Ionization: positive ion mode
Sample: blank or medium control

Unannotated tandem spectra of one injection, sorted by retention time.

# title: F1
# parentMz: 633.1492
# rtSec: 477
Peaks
173.0835/3
201.9729/2
220.8824/2
223.0631/2
224.0648/2
225.0429/2
227.0399/5
248.9781/2
259.0773/2
265.0239/2
282.0502/3
282.9756/2
283.0430/3
299.0872/2
301.0735/2
302.0622/2
313.2434/2
319.9081/2
324.8468/2
334.9826/2
352.0410/2
355.0689/2
362.0313/3
371.1018/4
373.0946/7
375.0840/2
420.9708/2
431.0805/3
447.0920/2
447.1234/2
470.8427/3
477.0121/2
482.0423/2
630.5705/2
631.4810/2
633.1518/100

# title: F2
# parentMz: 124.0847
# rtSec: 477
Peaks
123.0888/13
124.0385/3
124.0856/100

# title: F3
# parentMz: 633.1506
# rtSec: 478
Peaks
80.9502/3
93.0536/2
204.0628/2
223.0652/2
223.1803/2
224.0536/2
226.0699/2
241.0527/2
244.0478/2
262.2499/2
265.0057/2
283.0192/2
287.0145/2
296.9885/2
299.0605/3
301.0519/2
355.0722/5
355.9689/3
357.0591/2
359.0470/2
372.1103/3
373.1062/6
375.0715/2
376.0934/2
399.2890/3
417.0888/2
447.1217/3
448.1118/2
465.9689/2
491.1310/2
500.6516/2
538.6471/2
548.7014/2
592.0285/2
625.9172/2
633.1493/100

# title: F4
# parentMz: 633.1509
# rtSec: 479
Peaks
177.0007/2
223.0603/4
225.0304/2
225.0486/5
229.0204/3
268.9895/7
269.9780/2
279.9758/2
285.0070/2
287.0174/3
297.0840/3
301.0351/2
301.1051/3
356.0563/2
357.0629/2
357.0910/3
358.0582/2
372.0981/2
373.0991/11
376.1127/4
447.0499/3
447.1242/3
449.1149/3
480.9343/2
537.4991/2
541.6878/2
569.8371/3
574.9672/3
584.7721/2
592.9822/2
599.1445/3
630.3135/4
631.3434/3
631.4692/2
633.1495/100

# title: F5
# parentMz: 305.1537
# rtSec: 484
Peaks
107.0851/100
109.0737/56
129.9809/49
204.0201/54
303.1419/44
303.2762/46

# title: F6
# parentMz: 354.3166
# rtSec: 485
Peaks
75.0270/14
77.0043/6
103.0564/8
103.0747/8
117.0666/5
127.0925/10
129.0742/10
132.0894/5
135.0881/7
164.1126/7
165.0934/6
204.1253/9
218.8710/6
296.2821/5
308.8956/16
313.2924/34
314.2947/18
326.0239/5
331.3038/100
332.3041/15
336.9967/7
349.3111/17
350.3021/6
354.3183/57

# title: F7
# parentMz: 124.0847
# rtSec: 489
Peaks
107.0573/2
115.9520/2
124.0859/100

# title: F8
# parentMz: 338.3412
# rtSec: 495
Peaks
81.0699/7
85.0997/7
95.0834/7
97.0634/6
97.1013/6
114.0902/16
145.1011/4
149.1444/9
185.8904/5
191.1938/6
198.1844/5
242.8476/13
243.2548/6
297.1595/6
297.3284/5
303.3142/8
304.3183/6
321.3271/8
322.3159/5
323.3285/5
338.3449/100

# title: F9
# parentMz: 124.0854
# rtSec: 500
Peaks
83.0566/2
116.9672/2
124.0863/100

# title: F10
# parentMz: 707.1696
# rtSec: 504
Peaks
152.1068/7
178.0555/9
222.0560/6
225.0512/8
226.0637/5
244.8484/6
297.0869/9
299.0808/9
356.0734/7
358.7926/4
362.7930/4
371.1021/10
411.1805/6
424.7266/6
445.3012/8
538.0574/7
591.3151/6
605.5411/5
644.0122/5
664.9336/20
665.9849/5
669.0203/8
682.2430/4
686.9616/5
703.4515/5
705.6106/7
707.1730/100

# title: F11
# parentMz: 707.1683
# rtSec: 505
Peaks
80.9486/2
173.0725/2
225.0432/2
226.0427/2
227.0394/3
242.1519/2
267.0952/1
282.0466/1
297.0828/2
300.0578/2
304.8163/2
313.7651/2
344.2995/2
356.1067/2
357.0644/2
361.0447/2
373.1113/3
373.1697/2
374.1047/2
401.0933/2
405.7715/2
430.0897/2
436.9224/2
447.1171/2
448.1369/3
481.2939/4
495.8413/2
501.9213/3
537.3238/2
539.6378/2
560.9808/2
662.8194/2
672.7827/2
703.0669/2
704.5367/2
707.1700/100

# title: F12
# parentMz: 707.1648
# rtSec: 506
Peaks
121.0637/2
184.8898/2
186.8917/2
190.8985/2
223.0629/4
225.0602/3
225.0777/3
228.0339/2
249.8594/2
253.9095/2
266.9455/2
281.2008/3
284.0271/2
284.2497/3
323.9184/2
338.9497/2
356.0644/2
362.7953/2
369.7935/2
371.0989/3
372.0943/2
372.1548/2
374.0957/2
389.7403/3
431.0974/2
432.0841/2
445.1151/2
446.1356/5
447.1157/4
447.7210/2
488.9587/2
536.9922/2
537.7253/3
581.8074/2
669.2118/2
707.1682/100

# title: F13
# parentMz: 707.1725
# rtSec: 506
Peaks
203.0562/2
218.1085/4
221.0755/3
223.0555/2
225.0461/7
266.9977/2
271.9557/2
278.0107/3
289.0112/2
301.0584/2
344.7778/2
355.0847/2
356.0746/2
371.1155/4
430.0726/2
431.0937/2
433.0983/2
445.0981/2
446.1058/2
447.1207/4
469.8519/3
496.9786/2
505.1176/2
553.1285/2
571.0652/2
605.5244/2
688.4700/2
703.3182/2
707.1667/100

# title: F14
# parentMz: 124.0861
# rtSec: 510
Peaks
83.0586/7
84.0432/3
124.0859/100

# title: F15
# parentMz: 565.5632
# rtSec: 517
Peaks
156.9397/10
229.0342/6
260.0693/4
265.1082/6
265.2068/6
281.3023/6
282.2810/52
299.3048/17
309.3234/5
310.3141/45
311.3105/15
327.3413/12
328.3490/4
403.7511/7
478.6783/6
494.8389/6
523.3737/6
534.6994/5
544.0037/5
562.3981/4
565.5675/100

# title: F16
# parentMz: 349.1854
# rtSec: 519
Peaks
89.0596/6
220.1536/6
303.0975/4
349.1841/100

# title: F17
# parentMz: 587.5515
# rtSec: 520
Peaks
176.9907/6
248.8479/7
249.8547/7
252.9203/5
253.0675/6
269.9418/7
284.8063/7
413.9775/5
431.9884/5
558.0117/12
564.1061/8
585.9900/5
586.0351/11
587.5472/100

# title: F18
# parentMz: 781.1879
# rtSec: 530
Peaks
80.9472/8
156.9466/4
168.0626/5
171.0565/6
176.9886/6
181.9455/4
190.9046/5
223.0559/4
227.0275/5
249.0893/4
277.2125/4
280.8362/4
290.0684/4
299.0628/6
300.0744/5
355.0939/4
356.0699/8
371.0924/6
372.1087/7
372.1435/4
373.0969/10
410.7570/4
444.9816/5
445.1297/8
445.6973/5
446.1185/7
447.1029/5
452.8611/5
563.3104/5
614.1434/4
646.8867/4
744.6455/5
765.4305/4
769.3690/5
778.6617/4
781.1895/100

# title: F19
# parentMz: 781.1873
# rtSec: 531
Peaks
123.0382/3
167.0513/3
200.0808/3
216.9108/2
225.0401/2
227.0367/3
231.0652/4
242.8461/4
243.2109/3
282.8253/3
283.0312/6
284.0316/3
285.0121/4
291.8301/3
300.0773/4
330.9343/2
342.7696/4
348.8585/3
351.8041/3
355.0711/8
356.0687/2
366.0710/3
371.0979/3
376.0795/3
402.7583/3
404.7763/4
425.7285/2
427.0566/3
477.1656/3
485.6981/3
564.6499/3
689.5850/4
756.9780/3
768.5656/3
777.2416/3
781.1876/100

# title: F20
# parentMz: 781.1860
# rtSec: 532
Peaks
80.9514/5
162.9037/3
208.0334/4
209.0766/4
225.0121/4
249.1051/3
262.1985/4
265.0159/3
268.9439/3
280.9453/3
285.0122/6
285.8142/3
291.9511/3
325.1562/4
339.1075/4
351.2236/6
352.8012/3
355.0728/3
356.0597/3
358.0643/3
360.0142/4
371.0966/8
373.0798/3
374.0850/4
404.7447/3
440.7326/3
445.8175/4
447.0793/3
461.1619/3
478.7502/3
505.8853/4
521.1183/3
777.2025/3
777.3521/5
779.0098/3
781.1871/100

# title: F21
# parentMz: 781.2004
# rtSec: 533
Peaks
80.9488/38
90.9799/48
184.8859/57
188.9095/60
195.9898/57
227.0491/48
231.1079/45
258.1728/48
276.1281/74
284.8151/64
290.9578/64
295.1133/45
352.7961/45
355.0751/38
356.0709/100
375.0756/55
416.0274/79
420.9806/38
429.0826/38
431.0872/45
432.7143/38
445.1085/43
504.1242/52
548.6406/38
611.0572/38
611.1399/62

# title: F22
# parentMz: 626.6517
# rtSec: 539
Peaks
190.8970/10
245.9353/9
247.9370/4
457.0007/4
476.9935/4
478.9953/5
540.0018/5
541.0078/7
623.0312/100
624.0371/34

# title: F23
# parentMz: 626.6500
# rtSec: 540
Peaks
167.9348/5
190.9000/19
191.9537/5
194.9690/5
208.9241/7
245.9346/21
246.9240/6
247.9607/4
248.9160/11
263.9482/6
266.9277/5
267.9356/5
269.9363/5
290.9242/4
292.9424/4
331.9509/6
351.9553/4
353.9499/5
354.9429/5
393.9637/4
413.9732/4
457.9832/4
476.9926/5
478.9880/5
479.9989/5
494.0015/5
540.0068/5
541.0106/9
542.0029/7
559.0184/8
622.9698/4
623.0330/100
624.0322/49
625.0528/8

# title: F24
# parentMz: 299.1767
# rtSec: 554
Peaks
95.0837/71
109.0575/90
197.0747/100
233.8865/61
251.9125/65
253.1824/81
271.0969/58
297.1655/68

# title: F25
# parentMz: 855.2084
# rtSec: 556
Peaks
132.9846/11
162.9112/16
167.0741/11
173.0795/9
185.0364/9
190.9049/21
192.0775/12
225.0608/10
225.1010/12
227.0408/12
240.1094/10
249.1026/9
289.0070/10
297.0971/9
299.0491/11
348.7997/10
353.8362/11
355.0698/58
356.0667/34
364.9435/10
371.0987/14
429.0771/9
445.1313/27
446.1349/19
447.0924/10
449.0913/13
450.1140/10
517.2742/9
526.7226/15
665.8785/12
684.5358/9
821.0425/11
851.9420/13
852.2583/20
853.2463/13
855.2039/100

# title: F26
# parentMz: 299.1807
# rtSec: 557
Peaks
174.1122/9
184.8899/5
228.8945/7
253.1779/16
258.1236/5
299.1851/100

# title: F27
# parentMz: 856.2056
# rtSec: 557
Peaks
91.9800/9
162.9057/8
165.0988/8
190.8839/11
190.8973/13
226.9583/9
241.0728/8
264.1778/15
284.8133/9
321.2382/12
350.1426/11
353.1544/10
353.1859/8
353.9572/12
355.0723/9
358.8127/18
359.0280/24
369.7861/8
372.1021/8
374.1246/10
379.9110/8
411.7771/13
421.9951/8
449.0439/9
454.7461/10
463.6983/9
506.6727/8
522.7092/10
585.4473/8
684.8505/9
692.9784/8
792.0020/11
808.4493/8
812.3886/9
839.5388/8
856.2035/100

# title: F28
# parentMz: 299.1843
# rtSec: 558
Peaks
177.1030/5
253.1821/9
299.1814/100

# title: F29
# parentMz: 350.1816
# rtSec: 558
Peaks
166.0378/40
181.0354/35
208.9949/25
263.0051/23
291.1364/24
333.1220/41
350.1827/100

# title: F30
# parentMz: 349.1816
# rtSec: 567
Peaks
190.9021/3
196.0349/4
210.0539/4
219.0988/5
347.1619/7
347.3489/3
349.1820/100

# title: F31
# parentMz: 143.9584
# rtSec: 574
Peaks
116.9757/5
121.9649/100
131.9633/18
132.9637/5

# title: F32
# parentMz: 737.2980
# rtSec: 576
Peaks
106.9612/6
193.0330/9
194.0850/11
263.0879/6
334.9725/6
353.0748/8
380.0749/8
396.6747/8
402.0586/7
424.8406/6
429.1744/5
457.2603/16
458.2581/12
483.3537/6
499.3067/8
548.9106/5
565.8439/6
567.4751/6
569.3787/100
570.3175/8
570.3854/18
571.3818/10
572.2443/5
586.4755/6
588.3892/7
654.6353/7
734.5036/7
735.0077/5
735.3947/7
735.4424/6

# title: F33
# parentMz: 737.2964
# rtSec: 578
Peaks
80.9500/5
191.9046/5
242.8451/4
261.0835/6
262.8547/7
265.1754/6
314.9518/5
315.8957/6
333.1593/7
341.1726/5
341.9352/6
344.7664/8
345.1493/9
359.2117/6
386.1630/5
388.9756/6
392.2353/6
400.0491/6
400.9969/7
403.3280/5
457.2774/11
458.6902/4
502.9743/5
546.6157/5
559.6346/5
568.9680/5
569.2857/9
569.3334/8
569.3806/100
570.3879/30
570.4495/12
571.3892/9
574.2978/5
574.9176/5
586.0648/5
700.9216/5

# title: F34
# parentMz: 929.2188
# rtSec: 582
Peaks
173.0774/7
176.0291/9
193.0477/8
208.9114/6
222.0972/5
226.9545/5
240.1003/10
241.0919/5
250.8585/6
268.1239/5
281.0596/6
285.3257/6
299.0627/11
300.0573/11
311.9928/10
321.1601/5
324.9704/6
342.0098/5
355.0698/6
356.0407/7
356.0726/9
357.0713/5
371.1182/6
373.0959/14
423.0016/7
429.0755/6
445.1158/10
490.8755/5
500.8333/5
714.9966/6
716.7685/5
749.6946/7
762.9222/6
827.0177/5
927.4783/6
929.2275/100

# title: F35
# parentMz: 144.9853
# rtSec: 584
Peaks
102.9572/5
121.9666/100
131.9588/17

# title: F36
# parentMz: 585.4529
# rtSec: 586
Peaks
80.9458/16
190.8573/4
190.8958/9
192.0745/5
199.8860/6
209.9022/4
209.9215/4
217.1144/8
225.0726/6
242.8779/4
247.0422/4
248.8599/19
249.1175/6
253.0081/5
258.8882/4
277.1392/6
286.8851/6
318.8025/5
330.9720/6
362.1668/4
374.8169/6
417.7719/4
428.8477/5
470.1332/4
483.9801/6
531.4924/5
536.9017/5
538.9791/6
540.9795/4
547.0076/4
558.0963/5
573.9374/5
582.2762/7
582.4030/5
583.2534/5
585.4483/100

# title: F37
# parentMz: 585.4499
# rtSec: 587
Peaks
80.9470/4
90.9746/3
179.1031/2
190.9003/2
191.9022/2
196.0995/2
246.9404/3
248.8698/3
261.1324/2
284.8240/2
293.9651/1
295.0930/2
298.0147/2
302.9801/2
304.9665/1
310.8811/2
318.9401/2
369.7809/2
370.9303/2
374.8911/1
382.8967/2
416.1303/2
416.7661/4
459.0824/2
475.9909/2
514.9288/2
523.9763/2
524.9907/2
526.9553/2
530.4073/2
558.0070/6
571.2836/2
577.4109/2
583.3901/2
583.7845/2
585.4485/100

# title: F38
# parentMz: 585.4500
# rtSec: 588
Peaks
124.0374/2
133.9815/2
144.9932/2
173.0663/2
175.0664/3
190.9066/3
196.0993/2
208.9093/3
216.9293/2
217.1079/3
230.9995/2
248.0201/2
248.8606/6
257.1110/2
258.8799/2
277.9919/2
282.8143/2
298.0316/2
329.1146/2
342.7916/3
343.0129/2
361.1786/2
366.2639/2
380.8147/2
416.7747/5
417.7753/2
499.3599/2
515.0948/2
520.4252/2
529.3803/3
541.6069/2
564.8702/2
582.2877/2
583.0131/2
583.4578/2
585.4488/100

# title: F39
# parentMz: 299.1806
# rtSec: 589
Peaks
148.0778/7
150.9992/6
160.9768/6
184.8871/6
252.8813/4
253.1794/7
255.1442/5
259.9318/4
279.0382/7
284.1797/5
297.0013/5
299.1811/100

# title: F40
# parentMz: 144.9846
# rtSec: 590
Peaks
116.9657/10
117.9771/10
121.9658/100
123.9510/5
125.9411/5
131.9603/41
132.9491/6
144.9824/25
